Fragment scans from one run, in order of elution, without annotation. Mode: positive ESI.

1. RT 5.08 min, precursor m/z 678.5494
Ion m/z;Int.
125.0001;1.5
184.0733;26.7
185.0767;11.6
186.0775;10.8
187.0812;1.6
660.5413;1.5
676.3887;1.1
678.5509;100.0

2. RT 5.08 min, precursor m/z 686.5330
Ion m/z;Int.
184.0716;50.3
474.4572;7.8
514.4606;34.4
638.4497;69.2
675.5503;100.0
686.5267;62.7

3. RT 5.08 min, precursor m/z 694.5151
Ion m/z;Int.
280.2713;4.4
346.0140;2.5
448.7753;2.8
474.4695;12.1
489.2773;0.8
492.4747;9.6
579.5065;1.1
579.5319;16.1
610.4186;1.8
654.4131;5.2
664.9767;8.7
694.5168;100.0

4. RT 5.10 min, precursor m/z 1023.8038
Ion m/z;Int.
184.0730;20.6
262.2524;11.0
263.2611;9.0
514.4662;12.4
518.4914;12.9
519.5005;23.7
537.5132;7.9
638.4443;22.0
675.5413;100.0
697.5297;96.4
699.5460;5.2
843.6147;9.9
1005.6567;37.9
1023.7984;98.7

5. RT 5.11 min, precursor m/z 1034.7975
Ion m/z;Int.
514.4608;6.0
638.4506;17.8
697.5257;100.0
698.5267;4.7
1034.7935;48.7

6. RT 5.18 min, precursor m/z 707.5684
Ion m/z;Int.
184.0732;3.1
492.4908;1.1
494.4919;3.4
494.5100;1.3
500.4812;0.9
500.5166;1.1
518.5009;0.8
524.5042;15.3
648.4530;0.9
648.4948;20.6
678.0021;1.3
707.5655;100.0

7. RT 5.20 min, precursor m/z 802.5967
Ion m/z;Int.
184.0723;45.2
504.2964;6.4
701.5568;5.3
702.5594;11.5
723.5414;8.9
740.5065;15.0
743.4280;3.7
784.5857;92.3
802.5901;100.0

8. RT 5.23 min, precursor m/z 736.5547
Ion m/z;Int.
184.0742;21.3
678.5093;100.0
736.5553;26.1

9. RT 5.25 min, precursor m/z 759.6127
Ion m/z;Int.
184.0734;27.4
701.5591;100.0

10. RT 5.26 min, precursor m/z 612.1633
Ion m/z;Int.
207.0329;20.4
223.0641;29.1
265.0178;4.7
267.0009;10.5
281.0525;100.0
297.0850;55.0
299.0664;10.9
355.0708;97.9
371.1044;10.1
373.0903;13.7
595.1423;22.8
612.1663;95.7

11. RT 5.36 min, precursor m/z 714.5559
Ion m/z;Int.
184.0717;9.2
262.2513;11.7
516.4718;6.1
516.4855;5.7
529.4843;2.5
531.4812;2.9
534.4855;17.2
552.4965;2.8
655.4949;3.4
696.5457;54.0
705.5433;2.2
714.5482;100.0

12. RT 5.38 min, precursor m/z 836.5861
Ion m/z;Int.
184.0719;11.5
778.5366;100.0
836.5871;20.9

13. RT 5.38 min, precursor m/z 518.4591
Ion m/z;Int.
88.0769;7.7
88.1148;35.8
100.1134;14.6
151.0814;6.8
167.0696;22.5
189.0943;22.6
203.1067;10.4
375.2965;14.2
431.3395;46.4
431.3568;90.1
431.3975;3.8
518.4642;100.0

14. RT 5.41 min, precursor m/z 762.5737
Ion m/z;Int.
184.0737;34.0
576.5021;7.5
689.5468;4.7
704.5250;89.7
762.5752;100.0

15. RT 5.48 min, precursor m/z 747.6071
Ion m/z;Int.
184.0734;48.6
689.5593;80.1
747.6014;100.0

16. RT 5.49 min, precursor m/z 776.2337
Ion m/z;Int.
184.0699;3.4
207.0302;2.6
223.0662;5.5
267.0001;6.4
281.0515;12.8
297.0798;5.8
341.0201;15.0
355.0726;36.4
371.1030;35.0
389.1174;2.4
415.0316;2.2
429.0897;19.7
445.1208;19.3
503.1070;13.1
519.1415;4.1
593.4551;8.5
616.1729;1.5
616.1976;1.8
617.1902;2.6
717.4454;3.8
725.1768;1.6
741.1919;12.0
749.5377;2.8
754.5407;3.9
776.2304;100.0

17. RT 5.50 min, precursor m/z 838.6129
Ion m/z;Int.
184.0730;12.5
780.5544;100.0

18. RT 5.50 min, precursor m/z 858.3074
Ion m/z;Int.
100.1126;12.9
593.4626;3.8
685.0397;1.3
776.5127;23.4
776.5453;2.9
858.3138;100.0

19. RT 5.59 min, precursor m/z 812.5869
Ion m/z;Int.
184.0731;19.1
576.5063;4.3
627.5298;16.6
752.5198;5.4
754.5395;100.0

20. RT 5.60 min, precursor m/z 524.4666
Ion m/z;Int.
83.0848;4.3
100.1123;38.0
184.0693;8.2
524.4607;100.0

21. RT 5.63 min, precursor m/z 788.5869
Ion m/z;Int.
184.0725;16.3
730.5373;100.0
788.5859;40.9

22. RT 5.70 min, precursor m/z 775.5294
Ion m/z;Int.
184.0722;22.9
185.0766;4.5
339.2904;6.9
502.3259;6.5
502.3472;4.2
616.1772;100.0
715.2935;10.4
716.5106;5.0
717.5803;14.5
717.6152;4.5
735.4218;4.2

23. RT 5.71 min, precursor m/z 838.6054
Ion m/z;Int.
184.0732;12.0
780.5543;100.0
838.6042;21.3

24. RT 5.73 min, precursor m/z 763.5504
Ion m/z;Int.
184.0742;31.9
185.0766;16.1
578.5145;6.2
622.4894;40.0
666.4772;6.2
682.4542;4.2
703.5800;8.4
704.5787;20.7
705.5775;100.0
725.5300;8.0
725.5674;22.1
733.5332;16.7

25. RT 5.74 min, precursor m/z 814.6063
Ion m/z;Int.
184.0733;12.5
756.5532;100.0

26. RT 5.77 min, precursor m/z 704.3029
Ion m/z;Int.
184.0736;100.0
185.0767;14.8

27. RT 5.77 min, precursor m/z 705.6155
Ion m/z;Int.
184.0735;100.0
185.0767;38.7
186.0781;18.3
687.5712;5.4

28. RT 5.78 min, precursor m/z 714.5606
Ion m/z;Int.
184.0734;42.0
502.5108;4.3
542.4905;25.6
573.4916;12.5
666.4842;46.3
685.0277;5.3
703.5745;100.0
704.5735;6.5
714.5615;40.1

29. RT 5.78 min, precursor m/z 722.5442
Ion m/z;Int.
184.0734;2.8
264.2601;0.6
264.2738;0.8
280.2610;2.3
346.0114;1.0
462.8020;2.1
502.4964;8.7
520.5061;9.0
652.4352;1.6
682.4420;3.6
693.0137;7.8
693.5030;0.9
697.5109;0.5
720.2324;0.6
722.5475;100.0

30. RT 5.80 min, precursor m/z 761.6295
Ion m/z;Int.
184.0735;27.6
703.5766;100.0
761.6245;16.2

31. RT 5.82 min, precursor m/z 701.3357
Ion m/z;Int.
184.0745;100.0
683.5402;32.1
683.5649;5.8

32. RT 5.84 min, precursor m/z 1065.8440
Ion m/z;Int.
184.0744;12.9
666.4987;11.9
703.5695;100.0
725.5603;69.1
782.5793;4.1
783.5754;4.1
1065.8374;57.2

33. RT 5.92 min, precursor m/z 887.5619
Ion m/z;Int.
283.0179;5.0
341.3038;10.1
603.5363;4.1
627.5349;100.0
887.5551;91.7

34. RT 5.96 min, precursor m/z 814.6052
Ion m/z;Int.
184.0725;14.4
341.3049;4.3
342.3092;5.4
627.5330;12.5
628.5379;19.2
629.5421;100.0
673.5188;6.5
756.5540;62.9

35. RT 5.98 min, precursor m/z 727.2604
Ion m/z;Int.
86.1010;4.3
146.9776;4.2
184.0710;17.3
543.4801;5.4
543.5064;5.4
544.4863;14.8
544.5083;25.1
586.5084;11.2
667.4817;34.4
668.5013;100.0
725.5338;12.5

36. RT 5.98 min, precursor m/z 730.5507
Ion m/z;Int.
184.0735;100.0
185.0766;20.0
712.5800;4.8

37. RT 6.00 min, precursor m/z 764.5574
Ion m/z;Int.
184.0734;12.6
337.2754;2.9
623.5051;49.9
706.5386;3.7
764.5482;100.0

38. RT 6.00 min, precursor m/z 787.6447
Ion m/z;Int.
184.0733;53.5
727.5757;7.1
727.5987;8.1
729.5941;100.0

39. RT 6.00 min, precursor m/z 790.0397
Ion m/z;Int.
184.0733;25.2
604.5376;4.4
604.5482;6.8
732.5564;100.0
751.6236;4.3
756.5594;8.7
790.0344;29.5

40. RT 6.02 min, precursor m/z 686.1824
Ion m/z;Int.
207.0323;7.1
223.0644;17.2
265.0273;4.5
266.9955;7.7
281.0511;30.0
297.0847;21.0
341.0159;10.8
355.0713;100.0
371.0989;60.3
373.0863;8.4
429.0864;17.8
447.1028;4.8
669.1524;7.1
669.1624;5.9
686.1852;100.0

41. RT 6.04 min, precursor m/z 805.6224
Ion m/z;Int.
184.0744;37.5
621.4760;1.6
622.4979;4.5
746.4871;3.5
769.4957;2.5
782.5774;6.4
805.6187;100.0

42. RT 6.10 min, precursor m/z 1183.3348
Ion m/z;Int.
184.0745;7.1
645.4824;17.0
717.5835;13.6
717.6105;4.3
718.5884;26.6
720.5485;4.3
732.5483;12.7
732.5757;7.3
740.5608;4.4
754.5296;17.7
755.5458;5.2
769.4662;8.2
769.4886;5.2
806.5547;45.7
806.5856;16.8
808.5584;6.1
828.5516;100.0
829.5529;6.2
829.5762;10.8
1055.2024;4.4
1183.3182;45.7

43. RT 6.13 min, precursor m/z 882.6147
Ion m/z;Int.
184.0739;20.7
782.5695;68.4
783.5712;100.0

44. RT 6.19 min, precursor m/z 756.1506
Ion m/z;Int.
125.0034;4.5
184.0736;100.0
185.0679;9.7

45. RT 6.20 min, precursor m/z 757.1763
Ion m/z;Int.
184.0739;100.0
185.0751;5.3
496.3477;10.7
696.4631;4.2

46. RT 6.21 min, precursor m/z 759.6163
Ion m/z;Int.
86.0980;4.4
125.0003;10.5
184.0730;100.0
185.0755;39.9
757.1509;11.8

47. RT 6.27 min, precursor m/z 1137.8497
Ion m/z;Int.
184.0733;11.8
758.5681;100.0
759.5707;49.9
808.5878;4.2

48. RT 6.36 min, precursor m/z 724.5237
Ion m/z;Int.
335.2578;8.1
337.2750;19.7
388.2595;10.7
390.2781;5.1
583.5100;35.0
724.5229;100.0

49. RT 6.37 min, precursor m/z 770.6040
Ion m/z;Int.
184.0737;6.6
579.5355;13.7
580.5400;21.3
581.5428;100.0
753.5602;10.4

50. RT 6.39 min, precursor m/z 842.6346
Ion m/z;Int.
184.0729;14.3
784.5848;100.0
842.6340;24.5

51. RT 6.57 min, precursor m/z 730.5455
Ion m/z;Int.
184.0724;12.8
589.5183;52.9
730.5404;100.0

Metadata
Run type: pooled QC
Method: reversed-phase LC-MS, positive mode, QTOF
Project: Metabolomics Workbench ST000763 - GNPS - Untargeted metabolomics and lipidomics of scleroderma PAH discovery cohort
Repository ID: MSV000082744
